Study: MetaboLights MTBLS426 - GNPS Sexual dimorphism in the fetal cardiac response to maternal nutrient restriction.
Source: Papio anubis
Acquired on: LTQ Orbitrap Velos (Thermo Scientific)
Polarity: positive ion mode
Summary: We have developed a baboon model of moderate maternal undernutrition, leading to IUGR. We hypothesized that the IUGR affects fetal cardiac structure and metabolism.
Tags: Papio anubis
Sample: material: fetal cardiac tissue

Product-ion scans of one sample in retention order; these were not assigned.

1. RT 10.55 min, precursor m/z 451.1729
241.2309 | 238;
309.1097 | 179;
377.2360 | 158;
389.9957 | 222;
391.2199 | 545;
395.2106 | 212;
407.0126 | 426;
433.3949 | 999;
434.4409 | 223;
441.9330 | 203

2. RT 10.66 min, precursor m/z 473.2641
135.9752 | 376;
337.8206 | 221;
342.7764 | 427;
417.4011 | 188;
429.1361 | 478;
437.4336 | 257;
441.5130 | 192;
448.0103 | 173;
455.2104 | 999;
456.2131 | 469

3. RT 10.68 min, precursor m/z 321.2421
193.1775 | 42;
241.2062 | 66;
251.1259 | 999;
252.1229 | 47;
261.0861 | 103;
277.2997 | 33;
279.0773 | 143;
280.1027 | 50;
285.2253 | 36;
303.2108 | 268

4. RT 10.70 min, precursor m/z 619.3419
184.0450 | 113;
202.1884 | 225;
216.1549 | 97;
405.2885 | 295;
419.3430 | 150;
432.9525 | 68;
501.3719 | 77;
545.4301 | 91;
583.4413 | 999;
601.3171 | 94

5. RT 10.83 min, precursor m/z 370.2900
84.9763 | 149;
157.0277 | 55;
209.2283 | 148;
227.2064 | 68;
269.2197 | 72;
311.2513 | 702;
313.1920 | 310;
314.1781 | 999;
352.3202 | 97;
353.2356 | 56

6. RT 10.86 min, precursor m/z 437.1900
159.1134 | 141;
283.2584 | 164;
296.0562 | 170;
323.3361 | 141;
373.1712 | 144;
377.2216 | 188;
394.3374 | 255;
395.3897 | 194;
419.3689 | 999;
429.3702 | 219

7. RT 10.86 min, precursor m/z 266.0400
107.8798 | 58;
118.0366 | 64;
152.8136 | 65;
157.9011 | 69;
223.9778 | 420;
224.9786 | 999;
225.0099 | 260;
243.0195 | 874;
250.2138 | 56;
261.0297 | 265

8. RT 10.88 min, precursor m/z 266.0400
195.0282 | 110;
206.1638 | 80;
207.1751 | 75;
223.8533 | 69;
224.9688 | 999;
242.9514 | 882;
244.0647 | 76;
247.2905 | 248;
248.3031 | 146;
260.8830 | 132

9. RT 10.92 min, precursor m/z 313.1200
83.0656 | 356;
175.0894 | 98;
201.1367 | 106;
253.1499 | 269;
257.1298 | 999;
267.3123 | 148;
271.2011 | 738;
277.2013 | 83;
281.2316 | 145;
295.2724 | 597

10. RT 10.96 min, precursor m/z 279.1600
123.1024 | 148;
137.0780 | 148;
149.0227 | 221;
166.9742 | 157;
177.1578 | 154;
195.1600 | 149;
205.0583 | 999;
237.0896 | 115;
243.1307 | 170;
261.2536 | 778

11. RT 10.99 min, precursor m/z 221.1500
99.0948 | 147;
109.0717 | 178;
160.9780 | 324;
165.0689 | 999;
175.0310 | 198;
177.0837 | 146;
179.1818 | 415;
193.0454 | 105;
203.1704 | 994;
204.2359 | 146

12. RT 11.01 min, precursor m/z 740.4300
168.1231 | 374;
202.1224 | 130;
369.2910 | 999;
373.2176 | 957;
451.4285 | 452;
455.4180 | 143;
569.4387 | 226;
580.7808 | 78;
693.6074 | 148;
722.5898 | 136

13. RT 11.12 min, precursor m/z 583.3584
216.0593 | 744;
260.0960 | 136;
298.2101 | 199;
369.2871 | 999;
383.0201 | 372;
414.0124 | 380;
416.4208 | 307;
460.4113 | 142;
524.5399 | 151;
565.3177 | 194

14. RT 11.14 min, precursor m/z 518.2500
280.1338 | 192;
441.2425 | 559;
457.4569 | 474;
458.3004 | 199;
475.4545 | 246;
488.1651 | 379;
500.4701 | 999;
501.6815 | 381;
506.5482 | 309;
509.9995 | 402

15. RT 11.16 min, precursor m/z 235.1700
118.0557 | 236;
121.1084 | 105;
161.0710 | 95;
175.0310 | 147;
177.1646 | 85;
189.2397 | 166;
191.1241 | 122;
193.1069 | 135;
217.2778 | 999;
218.1553 | 106

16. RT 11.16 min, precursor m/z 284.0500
225.0094 | 417;
242.0357 | 35;
243.0198 | 999;
244.0215 | 29;
260.0485 | 21;
261.0303 | 367;
284.0470 | 145

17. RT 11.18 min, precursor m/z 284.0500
224.1037 | 176;
225.0088 | 260;
226.0161 | 126;
239.1094 | 133;
242.1298 | 440;
243.0945 | 410;
252.2562 | 176;
261.0526 | 229;
266.3152 | 999;
267.3210 | 182

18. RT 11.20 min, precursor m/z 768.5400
102.0912 | 6;
166.1587 | 7;
184.0730 | 6;
184.1693 | 160;
302.1955 | 20;
385.2693 | 63;
467.3472 | 108;
668.4475 | 40;
768.5347 | 999

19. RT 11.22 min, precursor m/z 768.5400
184.0536 | 202;
202.1564 | 21;
302.1813 | 43;
385.2941 | 257;
467.3915 | 999;
468.3878 | 23;
585.5148 | 33;
668.5184 | 259

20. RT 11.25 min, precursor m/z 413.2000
119.0618 | 31;
132.9338 | 120;
255.2792 | 26;
269.2116 | 21;
279.1036 | 999;
287.2506 | 21;
327.2451 | 23;
355.3241 | 38;
377.3043 | 29;
395.2942 | 328

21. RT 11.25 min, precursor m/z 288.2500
106.0860 | 999;
184.0173 | 36;
227.2003 | 364;
270.2422 | 47;
288.2530 | 467

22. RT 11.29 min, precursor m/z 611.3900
184.1681 | 406;
216.1505 | 176;
228.0852 | 590;
302.2815 | 167;
310.1825 | 999;
355.1285 | 239;
356.1430 | 307;
467.5599 | 192;
511.4980 | 717;
593.4935 | 208

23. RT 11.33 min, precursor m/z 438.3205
135.9886 | 137;
217.1784 | 179;
218.1714 | 132;
263.0622 | 114;
379.1842 | 158;
383.3411 | 158;
421.4498 | 999;
422.3499 | 235;
430.3104 | 182;
431.1721 | 158

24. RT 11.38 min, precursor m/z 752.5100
168.1452 | 376;
184.0846 | 332;
369.3903 | 231;
385.3674 | 107;
451.3739 | 999;
652.5724 | 473;
653.7480 | 78;
702.7045 | 106;
734.5529 | 161;
735.5884 | 87

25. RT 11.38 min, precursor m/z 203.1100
101.0080 | 999;
119.0187 | 383;
142.1589 | 787;
143.0188 | 341;
143.0296 | 521;
143.1623 | 448;
144.0320 | 730;
161.0306 | 374;
162.0425 | 426;
203.1065 | 412

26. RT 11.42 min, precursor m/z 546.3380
170.0760 | 411;
361.3836 | 174;
405.3742 | 97;
407.4331 | 120;
425.3625 | 739;
456.3820 | 214;
457.3981 | 999;
467.4615 | 107;
483.4032 | 286;
485.3885 | 399

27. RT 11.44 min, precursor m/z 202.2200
142.0021 | 999;
142.9652 | 230;
143.8932 | 46;
145.1452 | 20;
160.0247 | 296;
162.0112 | 40;
184.1741 | 103

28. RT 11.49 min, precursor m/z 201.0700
58.9877 | 117;
114.0301 | 115;
140.9878 | 187;
142.0298 | 999;
143.1707 | 94;
155.0444 | 135;
160.0999 | 608;
177.9820 | 27;
183.1758 | 55;
199.0038 | 45

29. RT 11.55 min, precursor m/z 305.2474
181.1604 | 23;
235.1910 | 999;
245.0422 | 199;
263.1505 | 69;
264.0544 | 28;
265.0370 | 34;
269.2722 | 59;
282.3150 | 30;
287.2549 | 143;
288.2497 | 68

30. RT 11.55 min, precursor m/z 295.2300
109.1007 | 40;
111.0802 | 29;
155.1061 | 33;
193.1225 | 200;
207.1379 | 486;
223.1437 | 111;
235.2043 | 37;
259.2058 | 34;
265.1883 | 35;
277.2159 | 999
